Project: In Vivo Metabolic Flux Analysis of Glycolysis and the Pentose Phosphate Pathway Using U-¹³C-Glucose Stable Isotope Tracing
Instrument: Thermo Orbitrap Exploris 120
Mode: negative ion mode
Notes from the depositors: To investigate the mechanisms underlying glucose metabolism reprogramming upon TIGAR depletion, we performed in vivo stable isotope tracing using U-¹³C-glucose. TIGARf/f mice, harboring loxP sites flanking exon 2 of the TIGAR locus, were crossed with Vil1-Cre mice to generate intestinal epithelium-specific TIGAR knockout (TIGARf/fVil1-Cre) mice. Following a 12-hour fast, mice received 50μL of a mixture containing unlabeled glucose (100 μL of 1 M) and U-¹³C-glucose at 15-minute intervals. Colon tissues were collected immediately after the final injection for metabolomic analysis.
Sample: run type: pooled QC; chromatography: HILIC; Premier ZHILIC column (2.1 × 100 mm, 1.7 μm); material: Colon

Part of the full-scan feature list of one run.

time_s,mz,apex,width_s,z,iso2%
308,283.9442,2.4e5,2,-,-
308,250.9182,2.2e5,2,-,-
308,208.9159,2.2e5,3,-,-
308,299.0359,2.0e5,3,-,-
308,579.0635,1.7e5,2,-,-
308,662.6044,1.6e5,2,-,-
308,426.0220,1.5e5,1,-,-
308,423.0587,1.5e5,3,-,-
308,408.0112,1.5e5,3,-,-
309,652.0461,1.3e6,3,1,-
309,342.9111,1.0e6,3,-,-
309,165.0404,9.4e5,13,-,-
309,993.6560,8.3e5,3,2,-
309,425.0807,7.9e5,3,-,-
309,73.5674,6.4e5,3,-,-
309,812.0495,5.6e5,3,-,-
309,211.9103,5.4e5,4,-,-
309,86.0111,5.3e5,3,-,-
309,176.8899,5.2e5,3,-,-
309,180.8999,4.2e5,4,-,-
309,266.9308,2.4e5,2,-,-
309,436.8926,2.3e5,2,-,-
309,908.0674,2.3e5,2,-,-
309,379.1358,2.3e5,3,-,-
309,518.0153,2.3e5,3,-,-
309,698.1813,1.3e5,2,-,-
309,282.0384,1.3e6,3,-,-
309,129.0193,1.3e6,6,-,-
309,225.0615,1.2e6,9,-,-
309,179.8844,9.8e5,4,-,-
309,253.0499,8.2e5,3,-,-
309,298.0238,6.8e5,3,-,-
309,200.0565,4.1e5,2,-,-
309,204.0512,3.0e5,2,-,-
309,96.9696,2.1e5,2,-,-
309,112.0121,1.7e5,2,-,-
309,86.1226,1.3e5,2,-,-
310,281.9839,1.4e6,2,-,-
310,831.1362,1.1e6,2,1,-
310,89.0244,1.0e6,12,-,-
310,363.0374,9.9e5,3,-,-
310,266.9395,6.2e5,3,-,-
310,368.9993,3.1e5,4,-,-
310,248.9293,2.8e5,2,-,-
310,308.0985,1.4e5,3,-,-
310,245.9712,1.1e6,3,-,-
310,426.9864,8.7e5,3,-,-
310,147.0430,8.7e5,3,-,-
310,165.9601,8.5e5,3,-,-
310,331.0554,5.5e5,2,-,-
310,168.0278,5.2e5,2,-,-
310,193.0353,4.8e5,2,-,-
310,139.9809,3.1e5,3,-,-
310,958.1286,1.1e6,2,-,-
310,407.0127,5.7e5,3,-,-
310,408.9756,4.8e5,2,-,-
310,333.0048,4.4e5,3,-,-
310,192.0230,4.1e5,18,-,-
311,351.0150,9.4e5,3,-,-
311,458.0469,6.7e5,2,-,-
311,158.9390,6.2e5,4,-,-
311,265.1479,4.3e5,6,-,-
311,96.0203,4.1e5,4,-,-
311,620.1004,1.2e6,4,-,-
311,865.0934,1.1e6,3,-,-
311,571.0288,6.4e5,2,-,-
311,145.0268,4.5e5,6,-,-
311,160.0377,4.4e5,8,-,-
311,281.2484,4.3e5,5,-,-
311,735.1765,3.5e5,3,-,-
311,272.7347,3.3e5,2,-,-
311,273.3452,3.1e5,2,-,-
311,74.0247,2.7e5,6,-,-
312,78.9578,7.6e5,4,-,-
312,881.0646,5.8e5,2,-,-
312,175.0248,4.9e5,12,-,-
312,541.1167,4.9e5,4,-,-
312,450.9405,2.8e5,3,-,-
312,248.9685,2.8e5,3,-,-
312,196.0364,2.6e5,1,-,-
312,444.0315,9.6e5,2,-,-
312,724.0845,3.7e5,2,-,-
312,368.9987,2.2e5,2,-,-
313,231.0622,1.3e6,2,-,-
313,71.0138,1.1e6,3,-,-
313,75.0087,4.7e5,6,-,-
313,450.0392,3.6e5,1,-,-
313,351.0569,3.0e5,2,-,-
313,322.9825,2.5e5,4,-,-
313,116.0353,1.9e5,2,-,-
313,366.8647,1.6e5,2,-,-
313,209.0304,1.5e5,4,-,-
313,93.0206,1.3e6,2,-,-
313,143.9758,1.2e6,4,-,-
313,115.9207,1.2e6,2,-,-
313,114.0197,1.2e6,4,-,-
313,129.0193,8.8e5,4,-,-
313,320.9873,7.2e5,4,-,-
313,231.9554,6.3e5,4,-,-
313,99.9258,4.6e5,3,-,-
313,84.9387,4.4e5,4,-,-
313,406.0015,3.8e5,3,-,-
313,321.9847,3.4e5,2,-,-
313,795.1387,2.3e5,3,-,-
313,269.0878,2.3e5,3,-,-
313,113.0244,2.1e5,6,-,-
313,126.9654,1.7e5,3,-,-
313,343.9674,1.7e5,2,-,-
313,305.0448,1.5e5,6,-,-
313,195.0330,1.4e5,5,-,-
314,193.0353,7.6e5,6,-,-
314,309.0314,5.0e5,4,-,-
314,301.0651,5.0e5,5,1,-
314,303.0237,4.6e5,4,-,-
314,342.9691,3.4e5,4,-,-
314,161.0217,2.9e5,1,-,-
314,144.0315,2.5e5,2,-,-
314,146.0348,2.4e5,1,-,-
314,80.0016,2.4e5,2,-,-
314,325.9908,1.9e5,5,-,-
314,83.0136,1.9e5,6,-,-
314,288.0658,1.8e5,5,-,-
314,144.9760,1.7e5,3,-,-
314,117.0208,1.7e5,1,-,-
314,218.9422,1.7e5,3,-,-
314,344.9649,1.5e5,4,-,-
314,131.0350,1.5e5,6,-,-
314,116.9209,1.5e5,3,-,-
314,130.0873,1.5e5,5,-,-
314,358.9431,1.5e5,3,-,-
314,270.8774,1.5e5,2,-,-
314,272.8832,8.6e5,4,-,-
314,328.0584,6.0e5,4,-,-
314,247.9709,4.7e5,8,-,-
314,346.9874,4.2e5,3,-,-
314,331.0135,3.7e5,4,-,-
314,265.0829,2.8e5,2,-,-
314,99.0087,2.8e5,7,-,-
314,344.0324,2.5e5,4,-,-
314,325.0063,2.1e5,3,-,-
314,323.0472,1.7e5,5,-,-
314,483.0781,1.4e5,3,-,-
314,513.9625,1.3e5,2,-,-
315,636.1991,1.0e6,3,1,11
315,274.1044,9.3e5,3,1,-
315,243.0622,5.4e5,3,-,-
315,228.9445,2.0e5,6,-,-
315,272.0540,1.9e5,3,-,-
315,72.9931,1.8e5,6,-,-
315,273.8830,1.7e5,4,-,-
315,168.0277,1.5e5,10,-,-
315,115.9208,1.0e6,3,-,-
315,195.9057,6.9e5,6,1,-
315,176.8952,2.8e5,6,-,-
315,229.9983,2.0e5,6,-,-
315,247.0934,1.3e5,3,-,-
316,231.0985,3.4e5,3,-,-
316,196.9033,2.3e5,5,-,-
316,257.0778,1.9e5,2,-,-
316,251.9891,1.5e5,7,-,-
316,114.9340,1.4e5,6,-,-
316,93.0206,8.5e5,2,-,-
316,145.0268,3.0e5,2,-,-
316,84.9906,2.4e5,2,-,-
316,96.0203,2.3e5,2,-,-
316,236.0152,2.2e5,9,-,-
316,154.0121,2.2e5,8,-,-
316,425.5686,2.1e5,3,-,-
316,146.0347,1.9e5,2,-,-
316,246.0052,1.4e5,2,-,-
316,334.1255,1.4e6,4,1,-
316,200.0564,1.2e6,3,-,-
316,156.0666,2.6e5,3,-,-
316,316.1151,2.4e5,5,-,-
317,504.0772,5.1e5,3,1,-
317,614.1237,3.3e5,3,1,-
317,494.0222,2.9e5,3,-,-
317,351.1196,2.6e5,3,1,-
317,500.0301,2.3e5,4,-,-
317,516.0039,2.2e5,3,-,-
317,236.9528,2.2e5,6,-,-
317,105.0193,1.4e5,4,-,-
317,141.0169,5.9e5,7,1,-
317,478.0480,5.9e5,3,1,-
317,401.0058,4.9e5,2,1,-
317,377.1135,4.3e5,3,-,-
317,144.0666,4.0e5,2,-,-
317,500.9310,2.1e5,3,-,-
317,652.0945,1.8e5,4,-,-
317,420.9592,1.8e5,2,-,-
317,658.1609,1.7e5,2,-,-
317,302.0992,1.4e5,2,-,-
318,170.0458,1.1e6,2,1,-
318,345.0103,8.2e5,3,1,-
318,669.0457,7.3e5,3,1,-
318,253.0499,5.2e5,2,-,-
318,382.9953,3.9e5,3,-,-
318,685.0194,3.7e5,2,1,-
318,360.9842,3.6e5,3,-,-
318,630.1122,3.2e5,3,-,-
